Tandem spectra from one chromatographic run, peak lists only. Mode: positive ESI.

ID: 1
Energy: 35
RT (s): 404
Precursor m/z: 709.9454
|Peak m/z|Int.|
|---|---|
|89.060|100|
|133.086|62|
|87.044|24|
|664.462|23|
|177.113|19|
|221.139|14|
|496.271|12|
|608.397|10|
|439.207|8|
|481.858|7|
|210.785|7|
|131.071|7|
|347.801|6|
|199.126|6|

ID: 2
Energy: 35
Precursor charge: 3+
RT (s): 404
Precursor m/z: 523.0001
|Peak m/z|Int.|
|---|---|
|133.085|100|
|173.457|99|
|177.112|67|
|221.138|47|
|173.467|44|
|985.102|18|
|475.086|17|
|330.844|17|
|283.466|16|
|375.361|16|
|314.577|15|
|271.490|14|
|144.178|14|
|199.627|13|
|180.624|13|
|166.925|12|
|132.637|12|
|156.032|12|
|135.682|11|

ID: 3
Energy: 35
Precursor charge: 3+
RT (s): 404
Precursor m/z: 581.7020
|Peak m/z|Int.|
|---|---|
|177.111|100|
|537.534|93|
|282.279|84|
|221.138|67|
|173.458|55|
|281.294|44|
|299.305|37|
|199.125|37|
|282.470|36|
|251.666|35|
|731.023|31|
|495.272|31|
|173.466|29|
|216.340|27|
|238.162|27|
|239.659|26|
|201.360|25|
|256.164|24|
|145.423|23|

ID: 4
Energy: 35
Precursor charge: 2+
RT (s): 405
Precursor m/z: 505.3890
|Peak m/z|Int.|
|---|---|
|173.460|100|
|133.085|55|
|362.221|28|
|177.112|27|
|221.138|24|
|199.125|18|
|547.334|16|
|503.305|14|
|300.281|13|
|378.720|12|
|131.551|11|
|329.370|10|
|129.982|9|
|137.724|8|
|117.280|7|
|105.514|7|
|103.176|7|

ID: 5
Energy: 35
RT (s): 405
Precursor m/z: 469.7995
|Peak m/z|Int.|
|---|---|
|89.059|100|
|133.086|96|
|459.696|48|
|199.125|45|
|116.133|39|
|323.699|38|
|110.894|38|
|120.840|37|
|265.304|35|
|403.273|34|
|76.038|33|

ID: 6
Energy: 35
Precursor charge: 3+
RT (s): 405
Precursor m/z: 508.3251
|Peak m/z|Int.|
|---|---|
|133.085|100|
|173.463|86|
|491.429|45|
|177.111|36|
|221.138|31|
|199.124|17|
|265.164|15|
|1135.158|13|
|243.150|11|
|316.300|10|
|256.979|10|
|334.312|9|
|213.921|9|
|164.948|9|
|166.501|9|
|146.118|8|

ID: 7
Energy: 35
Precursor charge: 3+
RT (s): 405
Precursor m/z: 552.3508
|Peak m/z|Int.|
|---|---|
|177.111|100|
|535.456|88|
|221.138|69|
|199.124|59|
|173.461|56|
|147.352|51|
|147.361|48|
|265.163|46|
|147.370|40|
|1359.963|36|
|1439.536|34|
|229.651|33|
|147.343|30|
|434.524|30|
|315.241|27|
|583.683|27|
|374.910|27|
|162.780|25|
|241.990|24|
|181.346|22|
|146.897|22|
|172.619|21|
|137.133|20|
|164.793|20|

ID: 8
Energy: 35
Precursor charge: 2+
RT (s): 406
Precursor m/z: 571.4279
|Peak m/z|Int.|
|---|---|
|173.457|100|
|133.085|73|
|173.467|45|
|177.111|34|
|221.138|26|
|605.650|16|
|1025.670|16|
|1125.748|16|
|191.885|16|
|186.794|15|
|573.422|15|
|206.061|15|
|227.926|15|
|224.669|15|
|131.577|14|
|117.090|13|
|197.030|12|
|241.250|12|
|121.215|12|
|121.420|11|
|108.006|10|
|118.574|9|
|113.396|9|
|115.476|9|

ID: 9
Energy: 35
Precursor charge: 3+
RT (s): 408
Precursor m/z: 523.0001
|Peak m/z|Int.|
|---|---|
|133.085|100|
|177.111|55|
|173.463|43|
|1111.818|25|
|1075.734|25|
|221.137|24|
|517.320|23|
|221.639|22|
|238.442|21|
|336.364|20|
|392.945|20|
|159.843|19|
|199.124|18|
|187.479|17|
|136.998|16|

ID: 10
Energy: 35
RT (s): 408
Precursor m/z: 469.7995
|Peak m/z|Int.|
|---|---|
|89.059|100|
|356.108|55|
|407.790|54|
|175.124|50|
|415.827|45|
|228.055|45|
|362.828|45|
|220.151|44|
|258.069|44|
|404.348|41|

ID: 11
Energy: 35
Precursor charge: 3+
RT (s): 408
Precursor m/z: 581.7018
|Peak m/z|Int.|
|---|---|
|537.534|100|
|177.111|89|
|221.138|68|
|282.278|66|
|173.460|57|
|265.164|53|
|147.358|44|
|353.217|42|
|147.368|39|
|147.376|39|
|147.350|39|
|147.341|37|
|1397.200|35|
|147.333|32|
|191.893|31|
|1489.917|31|
|173.191|29|
|1189.481|29|
|576.358|28|
|355.634|28|
|472.863|28|
|811.044|28|
|624.512|28|
|188.573|27|
|822.026|27|
|147.385|27|
|859.849|26|
|151.696|24|

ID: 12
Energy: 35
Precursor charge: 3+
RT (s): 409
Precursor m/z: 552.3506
|Peak m/z|Int.|
|---|---|
|173.459|100|
|535.455|58|
|177.111|44|
|221.137|42|
|243.150|27|
|199.124|17|
|1541.930|16|
|397.245|15|
|643.398|15|
|558.919|15|
|237.078|14|
|229.651|14|
|574.544|13|
|877.982|13|
|570.822|13|
|473.323|13|
|386.182|12|
|405.732|12|
|305.709|12|
|172.154|12|
|377.186|12|
|308.336|12|
|218.769|12|
|559.149|11|
|251.636|11|
|165.289|10|
|139.878|10|
|151.572|10|

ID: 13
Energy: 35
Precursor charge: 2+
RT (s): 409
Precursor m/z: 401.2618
|Peak m/z|Int.|
|---|---|
|89.059|100|
|133.085|96|
|173.462|61|
|147.358|53|
|147.338|43|
|244.751|37|
|343.424|37|
|336.272|35|
|524.817|35|
|275.117|35|
|278.335|35|
|480.683|34|
|497.019|34|
|682.971|33|
|234.432|33|
|190.031|33|
|147.348|32|
|633.232|32|
|147.330|32|
|459.451|30|
|406.574|30|
|505.495|30|
|212.541|29|
|234.689|29|
|147.377|29|
|239.784|29|
|240.231|28|
|125.546|28|

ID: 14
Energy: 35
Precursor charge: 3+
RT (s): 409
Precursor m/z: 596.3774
|Peak m/z|Int.|
|---|---|
|173.461|100|
|177.112|42|
|579.482|29|
|199.125|18|
|265.164|17|
|221.138|16|
|1198.242|14|
|1152.067|13|
|525.978|13|
|327.201|13|
|601.247|12|
|271.991|11|
|295.690|10|
|228.783|10|
|157.182|10|
|203.571|9|
|154.272|9|
|180.082|9|
|151.612|9|

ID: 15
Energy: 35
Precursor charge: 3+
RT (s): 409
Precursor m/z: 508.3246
|Peak m/z|Int.|
|---|---|
|133.085|100|
|491.429|56|
|221.138|49|
|177.112|46|
|173.462|32|
|147.362|26|
|147.343|24|
|147.352|24|
|147.371|22|
|147.379|20|
|243.151|17|
|1105.799|16|
|239.147|16|
|308.064|15|
|618.447|15|
|572.311|14|
|372.238|14|
|260.426|14|
|199.125|13|
|178.656|12|
|175.262|12|
|147.334|11|
|160.153|11|
|164.263|11|
|129.476|10|

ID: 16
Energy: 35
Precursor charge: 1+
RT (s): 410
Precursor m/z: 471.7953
|Peak m/z|Int.|
|---|---|
|352.879|100|
|179.980|98|
|82.110|86|
|434.369|84|
|406.346|77|
|79.958|77|
|153.101|76|
|337.688|75|
|309.185|75|
|82.059|74|
|176.122|73|
|239.164|66|

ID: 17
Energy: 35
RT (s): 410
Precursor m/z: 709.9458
|Peak m/z|Int.|
|---|---|
|89.060|100|
|133.086|82|
|177.113|36|
|664.461|24|
|87.044|23|
|221.139|19|
|496.271|18|
|440.209|16|
|199.126|12|
|552.336|12|
|608.397|10|
|95.119|10|
|702.223|9|
|247.157|9|
|248.105|8|

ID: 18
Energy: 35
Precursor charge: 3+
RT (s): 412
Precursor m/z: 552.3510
|Peak m/z|Int.|
|---|---|
|173.463|100|
|177.112|37|
|535.457|27|
|221.138|21|
|199.124|17|
|173.454|17|
|306.939|10|
|476.396|10|
|229.651|9|
|213.153|9|
|248.425|9|
|237.359|9|
|423.402|8|
|234.276|8|
|334.751|8|
|161.409|7|
|178.657|7|
|155.640|7|
|138.436|7|
|171.257|7|
|137.420|7|
|166.455|7|
|168.882|6|

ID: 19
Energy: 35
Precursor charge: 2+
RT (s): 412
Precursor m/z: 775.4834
|Peak m/z|Int.|
|---|---|
|133.085|100|
|173.461|55|
|177.112|52|
|147.356|52|
|147.374|35|
|775.488|34|
|147.365|29|
|147.347|29|
|147.339|26|
|1115.700|25|
|305.280|23|
|147.383|23|
|1333.479|22|
|758.592|22|
|340.934|22|
|378.940|20|
|478.163|19|
|256.065|19|
|374.858|19|
|184.735|18|
|181.246|18|
|211.898|18|
|147.390|17|
|151.670|15|
|142.141|15|

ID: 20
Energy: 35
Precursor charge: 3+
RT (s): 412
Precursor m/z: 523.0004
|Peak m/z|Int.|
|---|---|
|173.464|100|
|133.085|93|
|221.138|57|
|177.111|45|
|199.125|21|
|173.455|20|
|473.650|18|
|233.247|14|
|200.182|14|
|276.723|14|
|134.949|13|
|174.809|13|
|149.310|12|
|161.409|12|
|134.929|10|

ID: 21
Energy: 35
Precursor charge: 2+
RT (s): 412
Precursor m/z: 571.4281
|Peak m/z|Int.|
|---|---|
|173.461|100|
|133.085|65|
|177.111|42|
|428.762|17|
|1022.397|17|
|903.339|16|
|496.406|15|
|1017.239|15|
|180.920|14|
|487.762|13|
|487.712|13|
|344.577|13|
|245.365|13|
|262.531|13|
|185.840|11|
|111.569|11|
|142.091|10|
|145.068|10|
|118.534|10|
|122.382|10|
|125.941|10|
|133.080|10|
|140.244|10|
|133.095|9|
|116.081|9|
|117.674|9|

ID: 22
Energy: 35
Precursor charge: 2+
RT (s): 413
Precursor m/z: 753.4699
|Peak m/z|Int.|
|---|---|
|173.458|100|
|133.085|77|
|177.112|50|
|173.467|22|
|1326.367|17|
|221.138|17|
|202.896|17|
|753.479|16|
|1293.597|16|
|700.928|16|
|375.548|15|
|869.691|14|
|825.681|14|
|295.204|14|
|389.656|14|
|222.604|13|
|252.186|13|
|181.835|11|
|134.820|10|
|158.773|10|
|131.070|10|
|129.530|9|

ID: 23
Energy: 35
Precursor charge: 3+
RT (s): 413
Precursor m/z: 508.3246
|Peak m/z|Int.|
|---|---|
|133.085|100|
|173.457|87|
|177.112|59|
|173.466|52|
|491.429|39|
|221.138|26|
|279.660|21|
|891.947|20|
|265.164|20|
|714.505|18|
|770.391|18|
|963.135|18|
|1133.327|17|
|315.810|17|
|675.523|16|
|347.544|16|
|212.232|15|
|249.667|15|
|201.271|15|
|196.381|15|
|215.651|15|
|144.779|15|
|203.366|14|
|213.354|13|
|179.013|13|
|147.015|13|
|179.545|12|

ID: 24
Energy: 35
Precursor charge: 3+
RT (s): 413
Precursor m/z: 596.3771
|Peak m/z|Int.|
|---|---|
|173.464|100|
|177.112|40|
|1326.197|18|
|579.483|17|
|221.137|17|
|173.455|15|
|446.989|13|
|1448.156|13|
|1540.703|13|
|262.748|12|
|550.981|12|
|316.628|12|
|985.952|12|
|250.053|12|
|257.640|12|
|206.452|11|
|889.719|11|
|473.941|11|
|261.028|11|
|157.837|10|
|309.830|10|
|200.789|10|
|209.868|10|
|194.157|10|
|179.862|10|
|164.640|9|
|158.472|9|

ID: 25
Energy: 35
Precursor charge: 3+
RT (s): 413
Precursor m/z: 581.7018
|Peak m/z|Int.|
|---|---|
|282.278|100|
|173.465|84|
|221.137|83|
|177.111|83|
|173.457|80|
|537.535|65|
|1086.964|65|
|1463.419|63|
|199.125|59|
|1319.858|55|
|758.796|51|
|255.884|47|
|251.546|46|
|353.538|46|
|251.465|45|
|181.825|44|
|164.644|40|

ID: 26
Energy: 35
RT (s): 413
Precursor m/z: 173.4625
|Peak m/z|Int.|
|---|---|
|147.358|100|
|147.367|86|
|173.463|84|
|147.348|76|
|147.377|59|
|105.510|48|
|113.013|48|
|167.561|47|
|84.006|46|
|86.801|44|
|97.791|43|
|56.477|43|
|141.389|42|

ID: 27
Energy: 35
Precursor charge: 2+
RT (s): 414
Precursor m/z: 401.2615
|Peak m/z|Int.|
|---|---|
|173.457|100|
|173.466|66|
|133.086|42|
|89.059|38|
|177.111|18|
|547.330|17|
|317.594|16|
|313.371|15|
|472.909|15|
|369.886|14|
|227.250|14|
|155.875|14|
|223.249|13|
|180.894|13|
|136.657|12|
|113.136|11|
|137.623|11|
|139.230|10|
|144.704|10|
|104.202|10|
|108.406|9|
|89.829|8|
|100.247|8|
|94.351|7|
|89.113|7|
|89.695|7|
|93.978|7|

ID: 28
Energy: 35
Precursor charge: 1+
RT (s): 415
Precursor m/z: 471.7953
|Peak m/z|Int.|
|---|---|
|449.796|100|
|160.822|91|
|219.142|89|
|451.262|80|
|91.954|80|
|98.018|77|
|88.021|74|

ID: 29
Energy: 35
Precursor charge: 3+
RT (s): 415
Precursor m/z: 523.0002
|Peak m/z|Int.|
|---|---|
|173.464|100|
|133.085|65|
|177.112|55|
|173.455|37|
|221.138|21|
|309.189|18|
|1108.410|18|
|809.865|17|
|332.842|17|
|185.342|17|
|194.295|16|
|135.826|16|
|302.787|16|
|199.880|16|
|203.089|15|
|154.423|15|
|160.512|14|
|150.956|13|
|146.877|13|
|147.984|12|
|144.610|12|
|137.321|12|

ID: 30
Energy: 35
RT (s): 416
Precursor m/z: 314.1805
|Peak m/z|Int.|
|---|---|
|211.178|100|
|194.847|96|
|232.925|92|
|74.977|89|

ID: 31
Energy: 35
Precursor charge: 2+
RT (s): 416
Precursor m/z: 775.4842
|Peak m/z|Int.|
|---|---|
|173.461|100|
|133.086|31|
|177.112|15|
|221.138|13|
|199.125|11|
|1263.749|9|
|832.571|9|
|536.475|9|
|1162.190|8|
|514.120|8|
|455.741|7|
|432.111|7|
|205.978|7|
|262.248|7|
|147.415|7|
|165.857|7|
|148.121|6|
|141.434|6|
|156.001|5|
|144.978|5|
|138.618|5|
|130.609|5|

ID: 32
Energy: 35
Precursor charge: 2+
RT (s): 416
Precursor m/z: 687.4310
|Peak m/z|Int.|
|---|---|
|173.458|100|
|133.085|100|
|177.112|42|
|221.138|33|
|453.675|32|
|173.467|31|
|613.638|20|
|777.951|16|
|930.670|16|
|466.000|15|
|1053.667|15|
|597.638|15|
|916.478|14|
|440.721|14|
|678.918|13|
|963.458|13|
|509.349|13|
|150.622|13|
|213.628|13|
|229.619|12|
|244.933|12|
|227.180|12|
|158.585|12|
|192.325|11|
|163.398|11|

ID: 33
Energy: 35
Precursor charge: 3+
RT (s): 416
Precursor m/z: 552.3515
|Peak m/z|Int.|
|---|---|
|173.457|100|
|173.467|48|
|177.112|43|
|221.138|28|
|535.456|24|
|199.125|20|
|630.341|17|
|1614.339|17|
|616.017|17|
|418.474|16|
|309.189|16|
|1304.127|16|
|525.081|16|
|500.562|15|
|436.750|13|
|196.098|13|
|327.424|12|
|140.185|12|
|182.718|11|
|144.602|11|

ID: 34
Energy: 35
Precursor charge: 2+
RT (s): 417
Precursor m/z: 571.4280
|Peak m/z|Int.|
|---|---|
|133.085|100|
|173.460|33|
|177.112|32|
|221.138|28|
|595.757|17|
|507.515|17|
|820.595|16|
|411.272|14|
|180.429|14|
|394.383|14|
|157.561|14|
|199.627|14|
|261.395|13|
|116.773|13|
|159.297|13|
|230.057|12|
|107.681|10|
|113.188|9|

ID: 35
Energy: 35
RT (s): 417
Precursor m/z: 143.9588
|Peak m/z|Int.|
|---|---|
|116.971|100|
|95.812|35|
|57.935|33|
|81.567|32|
|69.989|27|
|66.345|27|
|100.303|25|

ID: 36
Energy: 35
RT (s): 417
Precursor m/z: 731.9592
|Peak m/z|Int.|
|---|---|
|89.060|100|
|133.086|81|
|177.113|26|
|87.044|24|
|221.139|20|
|648.446|10|
|94.913|10|
|343.921|10|
|416.847|9|
|131.071|9|
|199.126|9|
|164.876|9|
|537.084|9|
|221.991|8|

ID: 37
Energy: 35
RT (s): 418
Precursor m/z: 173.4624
|Peak m/z|Int.|
|---|---|
|173.465|100|
|97.027|14|
|68.966|14|
|134.175|14|
|130.287|14|
|55.538|14|
|141.729|13|
|86.324|13|
|76.321|13|
|91.153|13|
|68.711|12|

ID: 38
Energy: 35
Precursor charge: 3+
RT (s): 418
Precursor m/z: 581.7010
|Peak m/z|Int.|
|---|---|
|173.461|100|
|537.534|90|
|147.357|90|
|282.279|90|
|221.138|71|
|147.366|65|
|199.125|65|
|177.112|60|
|147.374|56|
|147.339|54|
|450.780|54|
|709.877|52|
|147.348|49|
|883.595|46|
|432.982|45|
|967.616|44|
|443.810|41|
|246.483|41|
|147.391|39|
|340.405|39|
|147.383|37|
|208.002|36|
|201.313|35|
|182.993|35|
|197.895|34|
|196.768|33|
|153.206|30|

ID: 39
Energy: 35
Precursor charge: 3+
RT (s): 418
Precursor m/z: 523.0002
|Peak m/z|Int.|
|---|---|
|173.458|100|
|133.085|76|
|177.112|50|
|173.467|25|
|199.124|20|
|330.844|19|
|1416.540|19|
|244.964|17|
|402.553|17|
|1140.133|16|
|336.939|16|
|1346.752|16|
|400.026|15|
|308.409|15|
|307.264|15|
|388.869|15|
|324.257|14|
|320.970|14|
|449.640|14|
|185.907|14|
|348.243|14|
|209.643|13|
|151.183|13|
|302.560|13|
|188.145|13|
|258.158|13|
|171.073|12|
|169.497|12|

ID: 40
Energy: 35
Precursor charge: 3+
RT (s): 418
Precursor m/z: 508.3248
|Peak m/z|Int.|
|---|---|
|173.463|100|
|133.086|54|
|177.112|35|
|491.430|25|
|221.139|14|
|1279.906|10|
|199.125|10|
|1481.847|10|
|1191.894|10|
|407.634|9|
|944.864|9|
|439.828|9|
|259.998|9|
|225.215|8|
|311.043|8|
|251.020|8|
|266.421|7|
|193.004|7|
|198.642|7|
|136.147|6|

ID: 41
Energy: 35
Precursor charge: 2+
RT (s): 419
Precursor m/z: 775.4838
|Peak m/z|Int.|
|---|---|
|173.461|100|
|133.086|32|
|177.112|13|
|221.138|13|
|355.070|11|
|855.535|8|
|489.467|8|
|607.363|8|
|457.291|8|
|692.050|8|
|842.925|8|
|175.096|7|
|378.674|7|
|330.106|7|
|206.527|7|
|278.401|6|
|247.214|6|
|160.899|6|
|144.993|6|
|139.896|5|
|151.475|5|
|139.386|5|
|144.402|5|

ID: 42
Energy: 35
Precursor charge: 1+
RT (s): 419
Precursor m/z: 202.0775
|Peak m/z|Int.|
|---|---|
|202.077|100|
|58.049|4|
|86.096|3|
|77.969|3|
|97.893|3|
|95.085|3|

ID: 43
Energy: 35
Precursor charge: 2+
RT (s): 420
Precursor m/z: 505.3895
|Peak m/z|Int.|
|---|---|
|173.458|100|
|133.085|68|
|362.221|39|
|173.467|32|
|177.112|29|
|547.331|27|
|663.444|22|
|460.285|21|
|254.260|21|
|448.633|20|
|716.114|20|
|483.290|20|
|344.393|20|
|654.533|20|
|416.916|20|
|519.893|19|
|635.653|19|
|366.345|18|
|211.816|18|
|301.840|18|
|278.343|17|
|226.067|17|
|203.870|17|
|246.494|17|
|184.468|17|
|125.955|16|
|151.999|16|
|227.976|16|

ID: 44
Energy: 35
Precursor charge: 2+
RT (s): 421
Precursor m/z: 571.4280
|Peak m/z|Int.|
|---|---|
|133.085|100|
|173.463|88|
|428.763|55|
|948.325|52|
|173.456|47|
|376.708|44|
|762.568|42|
|602.468|41|
|155.666|41|
|177.111|40|
|189.296|38|
|196.124|37|
|267.663|35|
|135.171|35|
|116.689|32|
|112.783|31|
|142.128|31|
|124.543|31|
|141.989|30|
|121.776|28|
|119.175|27|
|109.549|26|

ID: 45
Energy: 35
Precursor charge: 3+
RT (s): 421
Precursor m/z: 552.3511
|Peak m/z|Int.|
|---|---|
|173.457|100|
|173.466|65|
|177.111|37|
|535.458|31|
|221.138|28|
|1083.234|17|
|715.173|17|
|877.046|17|
|1636.515|16|
|336.711|16|
|1136.993|15|
|229.652|15|
|1148.151|15|
|371.051|14|
|192.994|14|
|261.788|14|
|547.448|14|
|301.503|14|
|778.958|13|
|369.664|13|
|258.038|12|
|204.099|12|
|196.747|11|
|140.078|9|

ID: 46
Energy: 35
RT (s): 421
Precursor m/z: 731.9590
|Peak m/z|Int.|
|---|---|
|133.086|100|
|89.060|97|
|87.044|27|
|221.138|25|
|177.113|22|
|133.952|19|
|112.995|16|

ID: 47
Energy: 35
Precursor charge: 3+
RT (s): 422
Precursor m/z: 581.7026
|Peak m/z|Int.|
|---|---|
|173.459|100|
|177.112|39|
|282.278|22|
|173.469|21|
|221.138|19|
|537.537|18|
|656.752|16|
|281.295|16|
|948.245|16|
|438.392|16|
|279.087|15|
|795.657|15|
|753.612|15|
|925.360|15|
|342.871|14|
|253.467|13|
|279.722|13|
|283.928|12|
|173.284|12|
|183.149|11|
|241.266|11|

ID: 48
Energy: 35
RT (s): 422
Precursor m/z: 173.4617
|Peak m/z|Int.|
|---|---|
|136.929|100|
|114.091|100|
|108.855|92|
|69.029|88|
|169.018|88|

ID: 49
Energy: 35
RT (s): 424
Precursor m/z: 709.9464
|Peak m/z|Int.|
|---|---|
|89.060|100|
|133.087|67|
|87.044|34|
|221.139|23|
|177.112|23|
|664.458|22|
|608.396|16|
|341.219|12|
|216.864|12|
|518.706|12|
|699.395|12|
|283.327|12|
|510.480|11|
|517.940|11|
|437.446|11|
|131.071|10|
|640.358|10|
|288.945|10|
|280.310|10|
|531.797|10|
|270.162|10|

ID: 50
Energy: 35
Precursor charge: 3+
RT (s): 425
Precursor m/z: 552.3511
|Peak m/z|Int.|
|---|---|
|173.461|100|
|177.111|57|
|535.456|55|
|1431.128|23|
|283.175|22|
|1259.415|21|
|221.138|21|
|1039.905|20|
|821.774|20|
|371.576|20|
|235.201|18|
|369.101|18|
|201.394|17|
|140.703|16|
|165.444|16|
|141.615|15|
|141.156|14|

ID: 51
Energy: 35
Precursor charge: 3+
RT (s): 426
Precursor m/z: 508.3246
|Peak m/z|Int.|
|---|---|
|133.085|100|
|491.431|78|
|177.112|51|
|173.460|50|
|147.352|44|
|147.361|43|
|1393.357|33|
|147.344|30|
|147.369|29|
|268.736|29|
|321.614|28|
|541.608|28|
|386.524|25|
|229.959|25|
|188.212|24|
|147.379|24|
|157.211|22|
|138.941|20|
|157.617|19|

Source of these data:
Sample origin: Homo sapiens
Instrument: Obitrap ID-X Tribrid
Sample: method: HILIC, positive ESI, metabolomics; material: tibial bone; decomposition stage: Skeletonised; clinical group: deceased body donor; time: 219 days post-mortem
Title: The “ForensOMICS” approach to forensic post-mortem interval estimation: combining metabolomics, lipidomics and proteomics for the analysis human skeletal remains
